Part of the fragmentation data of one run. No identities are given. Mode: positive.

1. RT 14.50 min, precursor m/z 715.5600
m/z (Th) = 635.094, 601.553, 613.594, 693.466, 454.123, 503.312, 674.580, 615.535, 427.840, 536.346, 704.225, 304.197, 416.370, 489.386, 599.907, 346.195, 557.491, 702.178, 95.087
norm. int. = 999, 921, 882, 646, 588, 588, 588, 548, 509, 490, 470, 411, 411, 411, 411, 392, 392, 392, 353

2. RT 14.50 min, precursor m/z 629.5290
m/z (Th) = 541.539, 247.138, 611.548, 531.388, 594.221, 235.127, 608.391, 611.523, 611.580, 530.500, 369.258, 488.404, 353.228, 588.410, 205.160, 322.176, 343.068, 445.169, 569.499, 412.355, 459.439, 123.077, 568.553, 235.093, 292.184, 74.095, 131.084, 513.446
norm. int. = 999, 384, 384, 290, 290, 282, 265, 256, 256, 248, 230, 230, 222, 222, 205, 205, 205, 205, 205, 196, 196, 179, 179, 171, 171, 162, 162, 162

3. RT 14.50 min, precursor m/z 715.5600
m/z (Th) = 655.568, 406.352, 321.167, 701.752, 417.986, 532.439, 265.175, 615.480, 679.547, 581.489, 547.306, 447.288, 471.416, 529.508, 551.515, 418.231, 545.355, 597.508, 528.444, 555.496, 613.490, 680.501
norm. int. = 999, 980, 735, 566, 547, 528, 490, 490, 490, 471, 433, 396, 377, 377, 377, 358, 358, 358, 339, 339, 339, 339

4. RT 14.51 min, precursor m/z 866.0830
m/z (Th) = 866.083, 821.475, 741.184, 724.433, 542.388, 759.410, 848.755, 747.440, 183.211, 781.584, 142.124, 846.501, 99.078, 587.408, 369.367, 601.530, 428.124, 730.656
norm. int. = 999, 97, 84, 55, 52, 52, 49, 43, 36, 35, 33, 33, 32, 32, 30, 30, 28, 28

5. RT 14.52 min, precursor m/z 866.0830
m/z (Th) = 866.076, 243.172, 296.196, 547.340, 732.661, 532.795, 713.834, 803.663, 850.343, 219.166, 360.201, 248.143, 823.481, 834.503, 95.082, 123.078, 800.839
norm. int. = 999, 149, 78, 62, 62, 59, 59, 59, 59, 57, 57, 54, 51, 51, 49, 49, 49

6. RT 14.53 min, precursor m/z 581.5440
m/z (Th) = 325.323, 563.551, 565.555, 303.186, 343.346, 564.566, 298.287, 107.081, 344.335, 186.118, 458.792, 554.307, 195.176, 289.062, 308.230, 554.334, 358.346, 281.288, 446.250, 555.355, 581.543, 298.274, 555.335, 579.633, 139.058, 343.313, 343.332, 528.125
norm. int. = 999, 576, 458, 418, 387, 371, 292, 245, 237, 221, 221, 205, 197, 189, 189, 189, 181, 174, 174, 166, 166, 158, 158, 158, 150, 150, 150, 150

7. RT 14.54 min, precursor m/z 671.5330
m/z (Th) = 165.134, 630.370, 457.084, 611.553, 299.261, 459.256, 532.454, 285.250, 501.479, 299.180, 585.522, 545.224, 391.229, 563.540, 557.483, 587.535, 354.343, 499.046, 612.486, 289.214, 212.097, 562.200, 571.370, 571.507, 631.468
norm. int. = 999, 782, 536, 492, 478, 463, 434, 420, 420, 391, 391, 362, 347, 318, 304, 304, 289, 289, 289, 275, 261, 261, 261, 261, 261

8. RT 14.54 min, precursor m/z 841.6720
m/z (Th) = 419.255, 783.704, 219.135, 147.121, 349.213, 427.339, 752.614, 457.403, 242.963, 640.781, 569.489, 495.381, 531.509, 728.573, 175.112, 592.482, 795.534, 220.097, 307.151, 347.063, 488.311
norm. int. = 999, 509, 410, 312, 312, 295, 259, 223, 205, 196, 187, 178, 178, 178, 170, 170, 170, 161, 161, 161, 161

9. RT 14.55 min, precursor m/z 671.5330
m/z (Th) = 671.532, 389.206, 611.530, 243.948, 348.290, 653.598, 102.104, 427.294, 314.203, 655.602, 316.251, 573.289, 611.499, 177.121, 293.178, 630.401, 330.701, 573.471, 583.509, 612.968, 384.312, 595.495, 261.075, 542.511
norm. int. = 999, 234, 187, 134, 134, 125, 118, 109, 100, 97, 94, 94, 87, 81, 81, 81, 75, 75, 75, 72, 65, 62, 59, 56

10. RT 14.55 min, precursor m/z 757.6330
m/z (Th) = 757.629, 508.315, 577.615, 614.228, 555.511, 699.538, 661.334, 700.172, 331.177, 749.937, 371.102, 378.296, 604.888, 167.062, 356.818, 547.454, 717.452
norm. int. = 999, 115, 95, 92, 87, 78, 67, 62, 59, 59, 56, 56, 56, 53, 53, 53, 53

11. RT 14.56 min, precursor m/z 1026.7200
m/z (Th) = 1026.733, 721.681, 375.279, 535.332, 590.832, 697.380, 836.207, 688.790, 598.484
norm. int. = 999, 269, 240, 230, 230, 211, 211, 201, 192

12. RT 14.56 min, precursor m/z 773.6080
m/z (Th) = 773.607, 766.291, 536.577, 317.199, 575.572, 429.287, 293.206, 371.232, 113.059, 611.474, 649.942, 460.016, 755.667, 271.026, 616.563, 737.517, 614.482, 643.540, 760.403, 157.123, 690.528, 331.246, 475.359, 544.502, 585.390, 657.605, 691.526
norm. int. = 999, 998, 720, 685, 569, 453, 395, 383, 325, 325, 325, 267, 267, 244, 244, 244, 232, 232, 232, 221, 221, 209, 209, 209, 209, 209, 209

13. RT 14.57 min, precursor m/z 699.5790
m/z (Th) = 255.232, 243.030, 599.459, 639.524, 148.961, 223.804, 443.362, 632.547, 473.268, 203.033, 448.292, 612.578, 659.530
norm. int. = 999, 675, 675, 625, 525, 500, 500, 500, 475, 450, 450, 450, 450

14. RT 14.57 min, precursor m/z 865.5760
m/z (Th) = 865.581, 308.091, 363.215, 623.164, 646.887, 709.457, 351.322, 708.579, 529.280, 557.538, 569.397, 760.820, 362.318, 683.970, 693.133, 399.320, 538.487, 550.022, 592.869, 637.409
norm. int. = 999, 84, 84, 74, 61, 59, 56, 56, 53, 53, 53, 53, 51, 51, 51, 48, 48, 46, 46, 46

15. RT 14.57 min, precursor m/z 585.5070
m/z (Th) = 585.501, 440.043, 454.964, 474.314, 446.116, 527.467, 465.318, 371.229, 504.981, 530.382, 271.115, 274.881
norm. int. = 999, 298, 280, 262, 208, 208, 190, 181, 181, 181, 163, 163

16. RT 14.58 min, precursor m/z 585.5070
m/z (Th) = 474.307, 311.298, 530.406, 568.356, 123.045, 544.478, 404.218, 267.264, 545.361, 474.328, 149.096, 469.390, 57.070, 119.955, 419.252
norm. int. = 999, 870, 834, 692, 586, 586, 480, 462, 444, 355, 337, 337, 320, 320, 320

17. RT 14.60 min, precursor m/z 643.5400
m/z (Th) = 405.200, 459.288, 598.516, 459.374, 563.982, 177.011, 529.489, 179.067, 454.092, 584.519
norm. int. = 999, 999, 999, 749, 749, 713, 713, 642, 642, 642

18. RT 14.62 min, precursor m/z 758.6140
m/z (Th) = 758.625, 503.120, 95.092, 195.214, 714.528, 655.597, 341.010, 583.577, 639.390, 724.514, 458.415, 298.248, 741.624, 355.076, 600.535, 117.089, 209.057, 514.468, 651.408, 415.045, 177.092, 275.225
norm. int. = 999, 183, 162, 154, 150, 146, 142, 134, 110, 106, 97, 89, 89, 85, 85, 81, 81, 81, 81, 77, 73, 73

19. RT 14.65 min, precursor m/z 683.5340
m/z (Th) = 683.537, 609.549, 597.508, 479.322, 619.568, 175.137, 429.091, 666.642, 496.828, 489.056, 342.012, 670.882
norm. int. = 999, 72, 61, 55, 55, 52, 50, 50, 48, 41, 39, 39

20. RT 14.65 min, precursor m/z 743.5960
m/z (Th) = 743.585, 697.630, 725.465, 659.565, 681.644, 685.608, 607.509, 661.924, 722.468, 457.358, 157.099, 726.634, 635.433, 499.446, 607.883, 428.349, 485.427, 683.596, 179.068, 388.241, 347.162, 360.935, 389.255, 545.445, 559.516, 605.912, 680.530, 699.364
norm. int. = 999, 179, 118, 111, 111, 111, 98, 98, 94, 84, 81, 81, 74, 71, 71, 67, 67, 67, 64, 64, 61, 61, 61, 61, 61, 61, 61, 61

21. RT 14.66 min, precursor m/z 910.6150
m/z (Th) = 910.626, 875.720, 457.251, 696.915, 401.218, 676.594, 327.257, 217.184, 473.307, 762.113, 894.910
norm. int. = 999, 284, 241, 215, 206, 198, 189, 172, 155, 155, 155

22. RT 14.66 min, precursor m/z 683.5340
m/z (Th) = 683.544, 430.094, 468.297, 312.311, 345.105, 429.102, 457.219, 272.096, 402.220, 135.000, 114.053, 319.194, 429.077, 517.427, 148.066, 666.583, 525.844
norm. int. = 999, 140, 75, 70, 70, 67, 67, 59, 59, 56, 54, 54, 54, 54, 51, 51, 48

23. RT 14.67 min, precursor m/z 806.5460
m/z (Th) = 806.557, 693.520, 757.523, 740.276, 74.099, 59.061, 750.587, 762.572, 786.331, 411.214, 674.557, 744.565, 186.208, 308.265, 649.544, 744.644, 423.761, 704.952, 579.190, 646.582, 677.590, 722.630, 123.045, 468.379, 682.606
norm. int. = 999, 379, 212, 126, 115, 111, 111, 104, 104, 100, 100, 97, 89, 89, 89, 89, 85, 85, 74, 74, 74, 74, 71, 67, 67

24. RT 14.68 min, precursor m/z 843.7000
m/z (Th) = 827.601, 359.150, 825.662, 294.221, 621.423, 321.142, 672.517, 115.070, 377.237, 445.288, 615.561, 173.111, 572.545, 601.519, 674.587, 692.585, 711.624, 759.547
norm. int. = 999, 420, 240, 230, 230, 220, 210, 190, 190, 190, 190, 180, 180, 180, 180, 180, 180, 180

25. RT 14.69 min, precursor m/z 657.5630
m/z (Th) = 328.956, 527.466, 416.263, 490.237, 575.380, 133.085, 568.472, 625.332, 81.032, 179.072, 597.373, 255.227, 221.114, 634.301, 574.386, 616.544, 153.055, 530.965, 247.136, 360.291, 450.542, 569.520
norm. int. = 999, 924, 699, 699, 699, 674, 674, 674, 624, 599, 599, 575, 549, 524, 500, 500, 474, 474, 449, 449, 449, 449

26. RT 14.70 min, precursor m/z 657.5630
m/z (Th) = 133.090, 501.459, 639.552, 571.519, 402.655, 573.980, 525.841, 321.164, 559.372, 598.518, 629.919
norm. int. = 999, 700, 550, 483, 416, 416, 400, 366, 350, 333, 316

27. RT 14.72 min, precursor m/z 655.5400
m/z (Th) = 168.016, 207.173, 460.469, 645.160, 540.514, 593.510, 244.161, 372.250, 652.161, 288.191, 411.349, 595.559, 218.909, 396.014, 474.465
norm. int. = 999, 881, 822, 735, 705, 705, 646, 617, 617, 587, 587, 587, 529, 529, 529

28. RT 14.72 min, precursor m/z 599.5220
m/z (Th) = 559.501, 357.146, 524.437, 151.081, 371.099, 558.478, 287.033, 311.318, 554.344, 559.527, 305.025, 566.701
norm. int. = 999, 591, 524, 497, 470, 443, 309, 268, 268, 255, 242, 242

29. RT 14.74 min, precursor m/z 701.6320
m/z (Th) = 355.079, 599.532, 683.586, 297.085, 221.142, 639.568, 431.769, 486.692, 357.070, 157.098, 654.199, 235.053, 430.099, 329.157, 373.119, 491.358, 608.548, 587.532, 642.413, 655.470, 181.076, 643.569, 148.955, 588.526, 612.411, 175.069, 291.145, 602.539
norm. int. = 999, 628, 613, 540, 482, 482, 438, 438, 423, 409, 380, 365, 365, 350, 350, 350, 350, 336, 321, 321, 307, 307, 292, 292, 292, 277, 277, 277

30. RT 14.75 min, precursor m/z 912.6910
m/z (Th) = 912.680, 841.222, 157.088, 668.940, 603.482, 801.734, 300.067, 542.405, 867.648, 898.505, 330.062, 143.108, 783.666, 59.048, 175.128, 358.063, 469.091, 273.192, 407.293, 409.274
norm. int. = 999, 346, 327, 288, 269, 260, 240, 240, 240, 231, 221, 212, 212, 192, 192, 192, 192, 173, 173, 173

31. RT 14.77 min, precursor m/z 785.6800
m/z (Th) = 785.673, 416.277, 728.531, 568.867, 685.536, 662.635, 727.516, 295.143, 657.537, 718.637, 512.083, 545.493, 655.596, 143.073, 153.055, 283.257, 269.252, 628.233, 727.614, 780.398
norm. int. = 999, 359, 326, 186, 166, 160, 146, 140, 140, 140, 133, 133, 133, 126, 126, 126, 120, 120, 120, 120

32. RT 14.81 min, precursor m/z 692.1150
m/z (Th) = 379.236, 631.434, 253.104, 123.124, 629.580, 378.866, 429.385, 560.485, 652.437, 167.066, 239.152, 323.249, 338.131, 657.494, 671.034, 651.596, 664.443
norm. int. = 999, 790, 720, 557, 511, 488, 488, 488, 488, 465, 465, 465, 465, 465, 465, 418, 418

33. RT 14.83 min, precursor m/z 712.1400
m/z (Th) = 712.139, 543.232, 431.002, 509.383, 654.572, 549.493, 403.118, 439.966, 571.503, 173.154, 191.186, 245.096, 603.416, 580.462
norm. int. = 999, 186, 99, 84, 79, 76, 61, 61, 61, 53, 53, 53, 51, 48

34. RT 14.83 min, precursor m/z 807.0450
m/z (Th) = 118.099, 530.482, 319.257, 339.232, 726.619, 360.116, 392.092, 212.135, 631.481, 660.874, 281.252, 589.546
norm. int. = 999, 376, 350, 285, 285, 272, 272, 259, 247, 247, 234, 234

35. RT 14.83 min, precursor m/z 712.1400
m/z (Th) = 712.131, 667.585, 165.132, 111.049, 346.243, 396.116, 263.131, 666.554, 625.579, 516.498, 213.093, 181.092, 327.296, 695.632
norm. int. = 999, 325, 305, 258, 219, 192, 172, 166, 159, 146, 139, 132, 119, 119

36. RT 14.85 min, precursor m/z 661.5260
m/z (Th) = 176.150, 551.335, 601.554, 473.010, 195.061, 371.897, 265.138, 221.125, 307.189, 266.979, 317.276, 617.368, 627.560
norm. int. = 999, 799, 563, 490, 473, 381, 363, 345, 345, 327, 327, 327, 327

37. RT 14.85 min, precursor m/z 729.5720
m/z (Th) = 222.084, 585.314, 615.535, 630.562, 350.159, 518.851, 279.195, 176.138, 193.119, 698.966, 137.131, 712.630, 415.358, 516.831, 620.719, 661.518
norm. int. = 999, 767, 697, 674, 651, 581, 535, 512, 512, 488, 465, 465, 442, 442, 442, 418

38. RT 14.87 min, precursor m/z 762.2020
m/z (Th) = 283.054, 707.973, 281.062, 371.106, 507.105, 357.074, 762.206, 283.041, 434.075, 433.087, 371.122, 245.952, 283.069, 432.086, 639.958, 356.071, 207.041, 183.140, 356.084, 313.167, 431.087, 147.069, 281.977, 284.042, 399.395, 208.038, 227.039, 447.115
norm. int. = 999, 813, 608, 535, 500, 459, 456, 449, 340, 322, 311, 304, 304, 295, 295, 272, 268, 250, 250, 241, 232, 215, 215, 215, 215, 206, 206, 197

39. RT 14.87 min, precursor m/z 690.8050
m/z (Th) = 505.094, 156.106, 631.473, 244.159, 315.976, 373.262, 387.084, 559.450, 591.386, 435.268, 569.386, 663.472, 336.208, 673.383, 215.155, 430.263, 577.510, 680.445
norm. int. = 999, 529, 306, 294, 282, 270, 259, 259, 259, 235, 235, 235, 223, 223, 212, 212, 212, 212

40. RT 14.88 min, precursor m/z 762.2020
m/z (Th) = 285.064, 762.205, 357.083, 283.042, 507.119, 358.078, 357.059, 561.689, 721.518, 371.089, 281.050, 355.082, 426.417, 505.131, 646.537, 505.110, 127.143, 186.117, 281.060, 399.330, 538.982, 148.058, 222.090, 267.127, 342.007, 584.809, 238.125, 285.038
norm. int. = 999, 736, 552, 460, 435, 418, 401, 376, 368, 326, 314, 284, 276, 276, 276, 259, 242, 234, 221, 217, 209, 201, 201, 192, 192, 192, 184, 184

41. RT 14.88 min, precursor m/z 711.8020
m/z (Th) = 711.809, 367.220, 671.461, 397.199, 543.207, 564.505, 653.489, 259.148, 292.223, 612.010, 694.475, 651.587, 685.483, 361.029, 457.260, 544.298, 630.982, 649.522
norm. int. = 999, 100, 60, 48, 44, 42, 41, 39, 39, 39, 39, 37, 37, 35, 35, 35, 35, 35

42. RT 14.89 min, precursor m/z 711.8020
m/z (Th) = 711.811, 711.792, 359.324, 213.197, 440.960, 613.531, 91.057, 653.984, 665.517, 579.362, 149.132, 542.928, 528.474, 239.232, 301.138, 319.196, 394.769, 479.245, 597.544, 673.528
norm. int. = 999, 330, 153, 139, 130, 130, 93, 71, 71, 68, 57, 57, 54, 51, 51, 51, 51, 51, 51, 51

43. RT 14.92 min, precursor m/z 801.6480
m/z (Th) = 638.435, 589.376, 517.460, 765.486, 631.581, 333.234, 671.601, 282.054, 780.519, 756.676, 209.109, 347.155, 759.263, 238.182, 281.052, 430.098, 541.535, 585.555, 139.151, 246.236, 263.194, 615.448
norm. int. = 999, 782, 717, 608, 587, 565, 543, 521, 521, 500, 456, 456, 456, 434, 434, 413, 413, 413, 391, 391, 391, 391

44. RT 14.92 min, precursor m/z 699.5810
m/z (Th) = 699.577, 513.469, 389.336, 373.337, 423.317, 353.120, 640.475, 658.953, 305.141, 660.436, 153.089, 640.540, 327.294, 427.289, 455.343, 491.335, 537.486, 537.505, 441.319, 461.394
norm. int. = 999, 80, 77, 72, 64, 61, 58, 58, 56, 56, 53, 53, 50, 50, 50, 50, 50, 50, 48, 48

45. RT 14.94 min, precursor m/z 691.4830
m/z (Th) = 269.250, 691.483, 167.036, 559.441, 629.584, 663.430, 93.067, 630.590, 587.505, 388.734, 323.153, 543.500, 336.298, 452.299, 496.819, 663.411, 319.224, 327.110, 619.553, 599.253, 619.366
norm. int. = 999, 572, 458, 446, 411, 376, 341, 306, 294, 282, 258, 247, 235, 235, 235, 235, 223, 223, 223, 211, 211

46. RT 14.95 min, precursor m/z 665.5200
m/z (Th) = 618.422, 575.484, 619.470, 249.164, 221.094, 207.996, 497.225, 354.296, 499.006, 403.040
norm. int. = 999, 618, 618, 555, 412, 333, 333, 317, 317, 285

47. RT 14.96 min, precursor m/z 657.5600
m/z (Th) = 314.308, 574.467, 569.566, 505.841, 397.994, 596.586, 386.970, 532.980, 380.675, 133.081, 555.542, 611.565, 617.394, 628.745, 265.167, 557.352, 640.477, 261.151, 115.080, 446.383, 492.032, 615.154, 651.536
norm. int. = 999, 856, 827, 799, 771, 742, 714, 656, 628, 599, 599, 599, 599, 599, 571, 571, 571, 542, 514, 514, 514, 514, 514

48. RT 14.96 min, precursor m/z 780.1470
m/z (Th) = 780.147, 647.594, 611.058, 717.711, 717.650, 745.565, 244.159, 634.517, 361.999, 362.960, 465.142, 341.118, 366.076, 435.426, 350.188, 744.623, 769.584
norm. int. = 999, 173, 144, 119, 87, 87, 79, 79, 76, 72, 72, 69, 69, 69, 65, 65, 65

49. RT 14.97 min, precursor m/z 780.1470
m/z (Th) = 780.137, 763.823, 357.069, 744.679, 555.443, 113.063, 123.112, 312.008, 436.417, 519.509, 695.559, 743.453, 231.050, 680.641
norm. int. = 999, 609, 538, 538, 411, 397, 368, 340, 312, 283, 269, 269, 255, 255

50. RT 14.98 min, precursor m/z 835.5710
m/z (Th) = 835.575, 82.079, 264.097, 790.574, 530.505, 665.542, 750.961, 329.059, 595.364, 121.102, 298.241
norm. int. = 999, 63, 57, 45, 39, 39, 39, 37, 37, 35, 35

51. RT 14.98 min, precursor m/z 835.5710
m/z (Th) = 835.563, 713.511, 809.221, 607.281, 451.344, 820.904, 195.136, 752.509, 760.630, 233.177, 393.944, 661.621, 662.484, 795.610, 820.013, 169.084
norm. int. = 999, 802, 549, 340, 209, 209, 200, 192, 192, 174, 174, 174, 174, 174, 174, 157

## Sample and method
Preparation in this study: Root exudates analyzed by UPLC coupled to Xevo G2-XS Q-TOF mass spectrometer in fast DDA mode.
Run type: pooled QC
Title: CoverCrop RootExudates LCMS/MS DDA
